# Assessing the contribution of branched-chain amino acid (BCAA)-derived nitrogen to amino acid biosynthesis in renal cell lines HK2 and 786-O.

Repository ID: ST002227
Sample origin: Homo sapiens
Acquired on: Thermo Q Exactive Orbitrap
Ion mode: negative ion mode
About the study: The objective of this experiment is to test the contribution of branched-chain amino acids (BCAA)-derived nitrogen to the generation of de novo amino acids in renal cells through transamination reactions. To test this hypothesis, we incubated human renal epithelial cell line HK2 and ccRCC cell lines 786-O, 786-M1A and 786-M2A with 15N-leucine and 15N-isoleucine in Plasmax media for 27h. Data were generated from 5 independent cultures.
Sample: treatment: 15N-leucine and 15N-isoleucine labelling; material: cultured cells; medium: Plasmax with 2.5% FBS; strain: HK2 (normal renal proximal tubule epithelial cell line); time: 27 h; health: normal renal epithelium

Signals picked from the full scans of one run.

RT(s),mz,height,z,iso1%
13,157.123,9.1e5,-,-
14,101.060,1.2e6,-,-
27,94.980,4.3e6,-,-
39,101.060,1.3e6,-,-
39,157.123,9.4e5,-,-
45,100.985,1.3e6,-,-
55,100.985,1.2e6,-,-
61,101.060,1.2e6,-,-
72,94.980,4.5e6,-,-
72,100.985,1.3e6,-,-
72,157.123,9.4e5,-,-
83,473.281,9.1e6,1,30
84,265.147,1.1e6,1,11
85,742.538,1.6e6,1,44
85,283.263,1.3e6,1,20
85,748.527,1.1e6,1,49
85,746.511,9.3e5,1,72
86,255.232,2.6e6,1,16
86,655.420,1.4e6,1,44
86,281.248,1.0e6,1,19
86,714.506,8.7e5,1,39
88,388.154,2.0e7,1,25
88,404.149,3.5e6,1,26
89,293.175,2.2e6,1,20
89,365.138,1.5e6,1,26
90,343.169,2.8e6,1,26
90,123.902,1.7e6,-,-
92,395.243,1.9e7,1,24
92,393.227,1.6e6,1,24
92,239.059,9.2e5,-,-
93,205.159,3.5e6,1,16
93,157.123,1.5e6,-,-
93,458.238,1.4e6,1,24
97,339.180,2.2e6,1,19
97,143.107,1.1e6,-,-
98,165.040,1.0e6,-,-
102,237.124,3.8e6,1,13
102,129.055,1.1e6,-,-
103,231.080,1.9e6,-,-
103,174.059,1.1e6,-,-
104,190.053,5.0e6,1,6
104,217.064,1.8e6,1,12
104,101.060,1.3e6,-,-
104,579.332,9.9e5,-,-
104,184.079,9.6e5,-,-
106,183.081,2.4e8,1,10
106,139.092,6.9e6,1,9
106,367.171,3.0e6,1,18
106,115.076,1.6e6,-,-
106,87.045,1.2e6,-,-
107,357.047,2.0e6,1,12
108,402.192,8.8e5,1,22
111,218.102,1.5e7,1,10
111,91.022,1.1e6,-,-
112,100.985,1.7e6,-,-
112,121.029,9.3e5,-,-
115,194.905,1.2e6,-,-
116,94.980,5.7e6,-,-
116,172.957,3.4e6,-,-
118,75.008,2.1e6,-,-
118,116.928,8.9e5,-,-
121,172.991,3.0e6,1,6
121,139.092,1.2e6,-,-
124,91.022,1.2e6,1,4
128,75.008,1.3e7,1,5
128,101.060,1.3e6,-,-
128,121.029,9.7e5,-,-
130,75.008,1.5e7,-,-
140,75.008,1.5e7,1,5
143,87.045,1.1e6,-,-
144,143.107,1.0e6,-,-
145,91.022,1.2e6,-,-
148,75.008,1.5e7,-,-
149,93.034,2.3e6,-,-
149,115.076,1.5e6,-,-
152,91.022,1.2e6,-,-
152,143.107,1.1e6,1,12
154,114.936,9.9e5,-,-
155,101.060,1.7e6,-,-
155,115.076,1.7e6,-,-
157,353.048,8.4e6,1,20
157,121.029,7.1e6,1,8
157,237.124,4.6e6,1,12
157,190.053,4.3e6,1,7
157,217.064,2.0e6,-,-
157,184.079,1.6e6,-,-
157,87.045,1.6e6,-,-
157,371.058,1.4e6,1,20
158,183.081,4.8e8,1,10
158,182.075,1.8e7,-,-
158,139.092,1.4e7,1,9
158,367.171,1.4e7,1,19
158,75.009,4.8e6,-,-
158,389.153,3.5e6,1,22
158,205.063,2.3e6,1,6
158,176.038,1.5e6,-,-
158,448.363,1.2e6,1,22
158,283.007,1.2e6,-,-
158,366.165,1.1e6,-,-
158,203.049,1.0e6,-,-
158,103.040,9.2e5,-,-
158,123.902,9.1e5,-,-
159,357.047,1.9e6,1,13
162,268.059,8.9e5,1,12
164,101.060,1.3e6,-,-
165,93.034,2.1e6,-,-
173,218.103,2.3e7,1,10
173,87.045,1.3e6,-,-
177,91.022,1.1e6,-,-
180,89.024,2.2e6,-,-
184,94.980,5.1e6,-,-
185,100.985,1.2e6,-,-
190,100.985,1.2e6,-,-
192,89.024,8.1e6,-,-
194,160.061,1.1e6,1,7
199,89.024,1.4e7,1,4
199,94.980,5.3e6,-,-
202,157.123,9.9e5,-,-
206,112.051,2.0e6,1,4
206,91.022,1.1e6,-,-
207,89.024,8.2e6,-,-
211,100.985,1.2e6,1,1
215,101.060,1.3e6,-,-
216,164.071,5.6e6,-,-
216,94.980,4.9e6,-,-
216,146.965,1.8e6,-,-
221,116.035,1.5e6,1,4
226,100.985,1.2e6,-,-
230,146.045,1.5e6,-,-
233,128.035,9.6e6,1,6
246,146.045,8.4e6,-,-
247,143.107,1.0e6,-,-
249,100.985,1.2e6,-,-
251,130.087,4.9e6,1,7
251,157.123,1.0e6,-,-
252,131.084,5.0e6,1,7
254,146.045,1.1e7,1,6
258,101.060,1.3e6,-,-
261,100.985,1.2e6,-,-
262,94.980,6.2e6,-,-
267,94.980,6.2e6,-,-
274,157.123,1.0e6,-,-
275,94.980,6.1e6,-,-
275,100.985,1.2e6,-,-
276,172.957,4.1e6,-,-
280,148.043,1.1e6,-,-
287,148.043,1.3e6,1,5
302,157.123,1.0e6,-,-
305,203.082,9.6e6,1,13
305,94.980,6.1e6,-,-
305,100.985,1.1e6,-,-
305,143.107,1.0e6,-,-
307,91.022,1.1e6,-,-
324,94.980,6.0e6,-,-
325,100.985,1.2e6,-,-
327,169.849,9.3e5,-,-
332,101.060,1.3e6,-,-
333,100.985,1.2e6,-,-
334,169.849,1.3e6,-,-
337,254.881,9.1e5,-,-
338,80.917,9.8e5,-,-
338,252.883,8.8e5,-,-
342,123.902,1.5e6,-,-
342,87.045,1.1e6,-,-
347,116.071,3.5e6,1,5
347,123.902,1.5e6,-,-
352,124.121,7.4e6,1,6
352,167.836,1.3e6,-,-
352,157.123,1.0e6,-,-
357,167.836,2.7e6,-,-
357,134.894,2.5e6,-,-
361,169.833,3.7e6,-,-
361,167.836,2.9e6,-,-
361,171.831,1.9e6,-,-
361,115.076,1.3e6,-,-
361,91.022,1.0e6,-,-
366,134.894,3.4e6,-,-
366,187.037,2.8e6,1,6
366,91.022,9.7e5,-,-
367,101.060,1.1e6,-,-
368,96.969,8.0e6,-,-
368,143.107,8.9e5,-,-
372,96.969,1.1e7,-,-
372,132.867,7.2e6,-,-
372,134.865,6.6e6,-,-
372,136.891,1.2e6,-,-
373,136.863,2.0e6,-,-
373,157.123,9.4e5,-,-
375,92.928,1.7e6,-,-
377,114.056,1.3e7,1,6
377,98.967,5.0e6,-,-
378,134.894,4.0e6,-,-
382,237.124,3.9e6,1,13
383,98.967,5.4e6,-,-
388,96.969,1.4e7,-,-
388,98.967,5.9e6,-,-
388,135.029,2.2e6,1,5
388,273.100,1.1e6,-,-
388,115.076,1.1e6,-,-
390,134.894,3.2e6,-,-
